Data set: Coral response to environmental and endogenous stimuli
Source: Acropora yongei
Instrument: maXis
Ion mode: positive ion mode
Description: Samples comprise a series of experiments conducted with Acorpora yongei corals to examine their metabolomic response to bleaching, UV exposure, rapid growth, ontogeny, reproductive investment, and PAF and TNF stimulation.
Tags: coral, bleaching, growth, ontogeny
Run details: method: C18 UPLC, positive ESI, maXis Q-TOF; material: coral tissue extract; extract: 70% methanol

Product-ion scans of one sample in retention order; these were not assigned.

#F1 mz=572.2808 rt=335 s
over 70% at m/z 387.286.
30 to 70% at m/z 171.113.
10 to 30% at m/z 119.082	124.123	129.074	131.012	133.101	140.999	141.067	143.087	155.081	159.001	173.019	176.149	213.178	215.144	217.163	229.167	262.153	283.073	285.207	295.071	295.242	313.248	314.244	349.161	388.290	400.286.

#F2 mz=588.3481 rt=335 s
over 70% at m/z 184.075.
10 to 30% at m/z 104.106	185.077	331.261	387.289	405.297	570.346.
up to 10% at m/z 105.102	105.131	129.069	139.078	173.019	215.182	217.218	258.119	275.046	285.247	289.222	293.046	293.207	295.250	317.054	327.216	418.285	440.819	486.284	503.270	568.311.

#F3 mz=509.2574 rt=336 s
over 70% at m/z 235.094	259.072	260.939	261.158.
30 to 70% at m/z 123.039	127.074	132.105	149.095	153.018	207.102	209.080	279.159	280.158	295.146	299.205	307.168	322.142	351.127	355.230	373.172	379.176	385.195	397.176	407.101	471.253	471.283	507.244	507.307.

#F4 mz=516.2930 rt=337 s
over 70% at m/z 184.074.
10 to 30% at m/z 104.106	258.116.
up to 10% at m/z 91.053	97.101	99.041	104.131	105.110	125.000	125.094	168.195	175.107	223.079	251.131	289.119	345.178	352.314	386.881	390.879	413.155	413.377	414.138	416.844	418.837	427.191	471.283	498.303	500.304.

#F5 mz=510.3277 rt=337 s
over 70% at m/z 104.108.
30 to 70% at m/z 132.103.
10 to 30% at m/z 107.049	123.076	123.120	133.104	135.004	142.134	169.123	178.108	211.091	223.062	223.172	242.069	245.078	263.104	316.856	321.178	329.040	335.147	340.175	353.136	363.139	398.176	407.278	415.257	445.153	463.289.

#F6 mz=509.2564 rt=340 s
over 70% at m/z 132.105	147.054	178.111	188.077	201.050	207.114	249.145	261.138	310.035	358.832	365.951	379.847	439.274.
30 to 70% at m/z 104.106	161.134	173.942	176.159	177.143	211.169	262.082	335.227	339.178	349.135	349.198	394.235	421.313	454.847	465.241.

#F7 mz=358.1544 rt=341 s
over 70% at m/z 156.037	277.143.
30 to 70% at m/z 147.030	228.059	293.057.
10 to 30% at m/z 91.055	93.071	131.002	137.100	140.989	168.040	191.042	195.032	210.043	217.034	224.068	227.027	237.066	238.068	260.172	261.027	267.097	269.137	278.133	311.064	312.148	312.180	317.182.

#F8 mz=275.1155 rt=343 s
over 70% at m/z 131.002	156.038.
30 to 70% at m/z 158.996	191.024.
10 to 30% at m/z 91.054	95.084	97.028	98.973	109.024	110.013	112.992	119.085	120.027	131.085	133.004	133.099	141.992	146.080	147.032	149.014	157.034	158.029	177.004	191.075	193.975	217.039	227.020	245.032.

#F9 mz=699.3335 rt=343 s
over 70% at m/z 167.108	170.090	279.130	351.184	365.111	377.056	378.278	395.030	449.233	456.862	457.205	515.120	530.758	534.284	536.172	549.265	633.053	634.731.
30 to 70% at m/z 239.124	289.146	293.058	313.147	321.175	372.936	423.203	441.296	567.217	605.127.

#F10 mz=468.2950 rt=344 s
over 70% at m/z 184.073.
30 to 70% at m/z 104.108.
10 to 30% at m/z 119.084	125.000	136.048	145.105	179.106	191.030	192.116	193.082	201.061	208.138	213.076	223.160	226.936	250.183	253.075	268.118	277.138	293.173	329.101	331.876	332.224	342.919	355.170	371.922	407.190	451.306.

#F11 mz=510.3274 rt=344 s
over 70% at m/z 104.108.
10 to 30% at m/z 109.073	116.106	132.117	149.064	161.132	169.097	177.095	183.061	197.119	217.154	239.130	267.128	272.141	277.194	294.241	296.005	303.180	319.180	324.099	331.188	334.947	349.234	385.043	428.805	489.290	494.313	508.326.

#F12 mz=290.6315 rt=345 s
over 70% at m/z 125.001	184.074.
30 to 70% at m/z 104.107	112.990	177.052	180.956	197.053	240.100	244.030.
10 to 30% at m/z 105.068	112.015	117.069	148.038	150.042	154.941	158.039	162.947	166.061	172.960	178.061	188.919	197.072	198.971	205.157	215.095	230.081	237.081	240.072.

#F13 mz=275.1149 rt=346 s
over 70% at m/z 131.003.
30 to 70% at m/z 149.012	156.037	191.023	203.025	227.028.
10 to 30% at m/z 93.069	98.975	107.085	110.013	112.990	117.072	119.016	131.087	133.063	139.004	145.077	147.031	174.016	177.009	179.034	179.080	193.050	194.092	210.043	217.125	219.023	245.089.

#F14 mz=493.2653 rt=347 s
over 70% at m/z 184.075.
10 to 30% at m/z 119.084	125.001	161.130	185.079	229.200.
up to 10% at m/z 91.055	95.087	99.043	101.026	104.107	105.070	109.067	109.107	115.039	121.102	127.037	131.086	133.061	135.120	141.049	141.072	145.058	155.087	159.117	201.130	220.097	313.151.

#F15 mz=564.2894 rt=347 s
over 70% at m/z 146.983.
30 to 70% at m/z 359.258	381.240	505.232.
10 to 30% at m/z 159.027	164.989	177.135	207.008	240.129	279.017	293.164	294.102	321.136	338.190	349.206	360.253	367.121	447.228	506.238	519.058	533.264	545.303	562.369.
up to 10% at m/z 106.062	161.132	208.009	385.153	502.132.

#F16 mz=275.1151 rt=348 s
over 70% at m/z 131.002.
30 to 70% at m/z 149.012	156.038.
10 to 30% at m/z 97.029	98.975	105.070	106.074	110.981	111.023	112.990	117.068	119.018	119.085	124.990	133.098	140.988	147.033	158.997	183.002	191.025	203.027	217.034	221.039	227.025	233.039.
up to 10% at m/z 91.053	156.067	166.080.

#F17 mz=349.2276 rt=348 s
over 70% at m/z 121.101	145.102.
30 to 70% at m/z 91.055	105.071	117.071	119.088	131.087	133.101	143.086	147.118	159.116	161.134	169.103	173.130	175.150	185.134	187.150	213.164	215.179	229.197	239.179.
10 to 30% at m/z 107.084	129.069	163.149	170.103	171.120	183.117	212.156.

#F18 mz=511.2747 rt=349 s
over 70% at m/z 149.136	159.118	173.135	259.206.
30 to 70% at m/z 107.086	109.102	117.070	118.074	129.071	131.087	135.118	137.060	147.117	149.101	151.109	157.100	161.134	163.149	171.117	177.164	185.135	197.130	199.153	215.182	216.181	231.205	241.198	257.190.

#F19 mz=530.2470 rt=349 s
over 70% at m/z 276.131.
30 to 70% at m/z 241.195	285.241.
10 to 30% at m/z 109.100	125.132	131.082	158.994	161.128	163.122	169.105	194.099	203.141	211.207	215.181	242.202	243.210	259.203	260.207	275.122	287.244	315.112	333.260	373.209	394.188	430.840	449.254	451.244	502.845.

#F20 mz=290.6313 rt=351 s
over 70% at m/z 184.073.
30 to 70% at m/z 91.064	93.069	104.107	105.004	105.112	107.084	112.992	117.069	123.083	133.102	137.097	158.119	162.944	166.061	173.006	180.962	183.034	198.969	206.922	210.967	224.112	226.021	230.977	240.096	243.175	249.092	268.144.

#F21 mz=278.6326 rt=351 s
over 70% at m/z 184.071.
30 to 70% at m/z 104.109	131.000.
10 to 30% at m/z 107.084	112.017	112.990	118.924	120.033	125.005	131.089	142.987	149.015	153.036	153.950	156.890	158.107	165.032	168.004	174.954	192.958	203.177	207.068	221.163	223.029	226.909	233.033	256.142	262.155.

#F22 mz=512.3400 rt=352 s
over 70% at m/z 104.107.
10 to 30% at m/z 105.114	132.101	149.097	171.113.
up to 10% at m/z 118.070	124.121	125.096	128.065	134.105	163.108	175.075	175.154	178.106	179.002	183.983	184.091	237.082	239.087	252.147	259.201	271.082	295.194	311.929	319.689	338.222	427.199	457.234.

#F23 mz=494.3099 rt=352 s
over 70% at m/z 184.074.
10 to 30% at m/z 104.107	185.078	476.304.
up to 10% at m/z 109.067	123.045	132.990	148.071	166.065	199.147	245.156	251.122	258.108	311.259	313.281	422.262	477.327.

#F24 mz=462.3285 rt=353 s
over 70% at m/z 104.106.
10 to 30% at m/z 105.068	121.100	123.039	125.025	127.038	132.105	135.079	144.088	155.011	172.112	172.972	182.935	235.109	261.180	277.035	284.062	295.115	313.217	315.158	349.887	354.874	367.189	371.224	376.260	401.152	445.784	460.305.

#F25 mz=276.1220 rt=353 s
over 70% at m/z 131.002.
30 to 70% at m/z 156.037.
10 to 30% at m/z 91.054	95.086	97.027	98.976	101.005	111.018	112.993	115.982	117.073	119.084	120.031	128.020	133.103	140.986	147.032	149.014	161.136	167.093	173.013	181.059	187.106	191.025	195.104	215.028	237.112	245.025.

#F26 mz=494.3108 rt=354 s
over 70% at m/z 184.073.
10 to 30% at m/z 104.107	119.087	127.072	129.076	161.130	174.137	177.135	211.065	225.079	242.999	248.942	249.146	275.052	311.255	325.081	348.899	437.187	476.308.
up to 10% at m/z 117.050	162.022	265.145	288.886	307.196	321.178	361.212	386.896	418.300.

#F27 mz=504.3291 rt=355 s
over 70% at m/z 104.108.
30 to 70% at m/z 125.000	184.073.
10 to 30% at m/z 93.067	95.088	105.111	143.011	165.934	166.067	167.103	169.082	209.112	213.047	217.119	235.146	240.919	265.110	280.158	289.140	301.893	333.212	346.878	349.150	371.174	389.190	415.943	429.189	501.361.

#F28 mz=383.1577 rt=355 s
over 70% at m/z 302.148.
30 to 70% at m/z 228.057	259.060	367.195.
10 to 30% at m/z 109.102	110.979	115.039	131.002	140.985	156.036	160.015	192.053	195.104	199.031	209.078	237.063	238.147	239.109	240.150	243.949	244.158	279.037	293.055	298.916	311.073	339.061	362.863	381.210.

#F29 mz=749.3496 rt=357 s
over 70% at m/z 267.178	338.113	403.252	419.217	451.145	463.260	469.328	525.215	622.204	649.132	743.369	747.382.
30 to 70% at m/z 192.953	200.999	272.943	309.023	349.202	379.180	409.257	439.045	444.827	497.198	556.748	565.052	585.317	665.777	723.964	731.421.

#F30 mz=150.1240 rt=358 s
over 70% at m/z 135.105.
30 to 70% at m/z 134.098.
10 to 30% at m/z 120.081	136.107	150.127.
up to 10% at m/z 106.062	121.080.

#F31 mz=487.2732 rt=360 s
over 70% at m/z 104.109.
30 to 70% at m/z 132.103.
10 to 30% at m/z 110.106	124.090	125.063	135.003	153.063	155.104	159.004	163.024	179.181	184.076	189.014	193.119	213.132	225.103	247.158	257.077	262.072	303.198	310.175	317.140	332.809	345.127	393.161	393.205	429.181	475.948.

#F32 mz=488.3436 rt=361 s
over 70% at m/z 104.107.
30 to 70% at m/z 132.103	260.178.
10 to 30% at m/z 140.070	143.084	185.049	189.003	192.008	201.163	221.113	231.144	277.191	290.250	305.145	312.915	324.999	325.139	330.066	370.224	388.291	401.348	402.166	413.281	419.274	428.278	431.282	433.289	441.237.

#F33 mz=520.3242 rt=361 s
over 70% at m/z 184.073.
10 to 30% at m/z 139.078	146.983	177.127	185.078	193.049	205.085	207.085	245.101	246.986	249.051	275.174	293.184	304.161	312.911	323.225	338.094	350.908	362.866	385.195	403.340	432.324	433.206	451.107	461.189	462.258	514.795	517.377.

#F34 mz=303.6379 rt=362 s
over 70% at m/z 184.073	240.099.
30 to 70% at m/z 104.108	112.991	124.999	162.949	166.060	181.026	185.081.
10 to 30% at m/z 119.015	131.002	132.089	143.087	150.042	158.037	164.946	173.098	180.956	181.051	187.142	210.964	211.013	211.954	237.168	263.944	265.106	296.062	299.067.

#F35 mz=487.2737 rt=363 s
over 70% at m/z 104.107.
30 to 70% at m/z 101.952	150.069	158.107	165.056	184.071	185.042	200.092	200.948	209.075	212.133	225.040	242.878	273.947	274.042	277.138	319.842	325.228	326.874	345.867	346.781	363.948	399.190	405.208	416.873	419.278	426.863	455.297.

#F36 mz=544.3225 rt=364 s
over 70% at m/z 184.074.
10 to 30% at m/z 104.105	146.983	483.244	484.247.
up to 10% at m/z 51.973	125.098	136.118	153.006	153.055	158.964	182.037	186.073	249.149	255.131	275.136	281.075	295.081	337.282	355.163	379.134	485.236	486.200	507.510	526.328.

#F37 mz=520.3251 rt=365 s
over 70% at m/z 184.073.
30 to 70% at m/z 104.108.
10 to 30% at m/z 125.000	520.332.
up to 10% at m/z 105.113	117.075	123.081	127.038	141.073	168.975	185.075	186.073	199.152	201.177	204.038	215.018	235.125	240.095	250.148	258.099	304.154	311.202	319.230	367.193	374.271	387.197	448.086	502.342.

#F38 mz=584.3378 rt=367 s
over 70% at m/z 525.284.
10 to 30% at m/z 115.111	151.080	182.128	184.071	204.064	226.949	245.135	279.180	294.187	319.191	347.041	360.996	381.198	382.206	385.160	385.279	389.154	399.194	410.195	481.259	494.150	525.393	526.292	527.286	530.308	531.294	567.307.

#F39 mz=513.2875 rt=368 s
over 70% at m/z 105.072	111.115	121.102	132.104	173.130	188.153	191.143	193.119	198.134	205.057	205.197	224.971	233.222	244.220	261.226	302.042	304.190	304.256	311.052	317.175	353.283	354.200	355.861	380.201	383.167	463.779.
30 to 70% at m/z 295.150	376.851.

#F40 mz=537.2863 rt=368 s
over 70% at m/z 104.107	184.075	257.179.
30 to 70% at m/z 112.988	135.080	179.109	203.155	205.111	221.057	242.928	249.121	249.180	264.057	265.110	277.172	293.058	309.097	324.895	327.054	337.191	359.267	364.681	381.175	403.252	420.771	429.882	461.322	496.316.

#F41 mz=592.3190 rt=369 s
over 70% at m/z 146.982.
30 to 70% at m/z 387.290	409.272	533.264.
10 to 30% at m/z 405.297	410.273	531.257	534.267.
up to 10% at m/z 175.154	183.121	207.999	229.067	233.945	240.103	267.158	275.164	295.143	304.151	339.145	375.130	387.683	388.293	465.293	485.270	501.316	532.255	534.189	535.267.

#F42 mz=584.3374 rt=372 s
over 70% at m/z 525.286.
10 to 30% at m/z 425.272	526.290	527.290	582.381.
up to 10% at m/z 111.118	128.954	149.069	150.062	171.036	193.080	195.068	195.099	205.155	225.112	251.155	253.139	258.119	263.196	277.146	278.147	287.127	321.272	341.176	482.280	505.211	523.321	526.559.

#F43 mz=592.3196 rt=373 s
over 70% at m/z 533.262.
30 to 70% at m/z 104.107.
10 to 30% at m/z 387.296	534.266.
up to 10% at m/z 105.108	110.021	131.085	144.112	145.101	146.986	179.119	181.088	208.000	237.149	263.169	333.121	362.033	396.194	409.273	414.848	431.261	459.249	471.257	489.250	508.262	531.244	534.335	535.270.

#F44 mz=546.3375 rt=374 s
over 70% at m/z 184.074.
10 to 30% at m/z 104.108	185.081	219.026	230.990	242.057	296.153	311.147	380.670.
up to 10% at m/z 109.106	163.118	163.149	186.079	187.150	239.180	253.138	258.115	315.193	320.198	339.186	343.233	363.290	367.186	372.210	433.236	483.331	489.314	501.245.

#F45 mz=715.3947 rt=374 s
over 70% at m/z 369.205.
10 to 30% at m/z 370.208	371.218.
up to 10% at m/z 105.109	123.083	197.043	221.072	229.097	235.101	242.281	292.976	344.687	372.202	381.159	386.176	386.301	421.285	437.217	438.145	456.883	460.258	513.299	536.693	654.304.

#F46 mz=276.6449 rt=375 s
over 70% at m/z 112.996	135.086	167.048	184.075	211.983	240.110.
30 to 70% at m/z 105.113	111.082	131.000	136.931	139.012	139.033	140.957	142.975	151.114	152.952	162.945	163.933	192.954	194.940	213.922	215.152	217.154	232.168	241.196	251.091	258.041	259.145.

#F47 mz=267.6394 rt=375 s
over 70% at m/z 112.990	184.072.
30 to 70% at m/z 104.108	162.947	192.968	210.973	236.984.
10 to 30% at m/z 111.079	116.987	124.996	131.001	136.932	158.034	163.019	172.962	179.111	180.961	181.023	181.962	184.965	198.964	216.978	222.026	226.033	228.983	240.097	249.224	256.123.

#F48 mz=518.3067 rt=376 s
over 70% at m/z 459.249.
30 to 70% at m/z 104.108.
10 to 30% at m/z 146.982	313.274	460.250.
up to 10% at m/z 184.073	314.274	415.226	461.253.

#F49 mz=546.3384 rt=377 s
over 70% at m/z 184.074.
10 to 30% at m/z 104.107	185.080.
up to 10% at m/z 105.113	146.986	161.129	172.039	173.025	189.167	223.059	265.113	278.176	305.159	337.136	339.292	340.040	341.201	360.142	383.190	385.164	431.228	457.338	469.297	485.264	526.333	528.346	529.345	544.357.

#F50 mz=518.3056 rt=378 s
over 70% at m/z 459.246.
30 to 70% at m/z 104.109	184.074.
10 to 30% at m/z 105.111	111.084	124.998	131.023	144.069	181.040	235.134	248.245	261.226	262.072	291.177	301.139	309.089	313.274	363.174	365.133	367.190	375.248	377.203	386.450	390.195	410.824	458.019	460.251	461.258.

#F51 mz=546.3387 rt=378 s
over 70% at m/z 184.073.
30 to 70% at m/z 104.107	364.297.
10 to 30% at m/z 123.118	125.003	146.981	147.984	166.062	171.116	173.129	233.143	258.108	282.133	317.916	335.205	339.283	363.193	405.898	427.496	433.285	451.188	485.259	486.260	486.302	487.312	489.339	490.326	503.131.
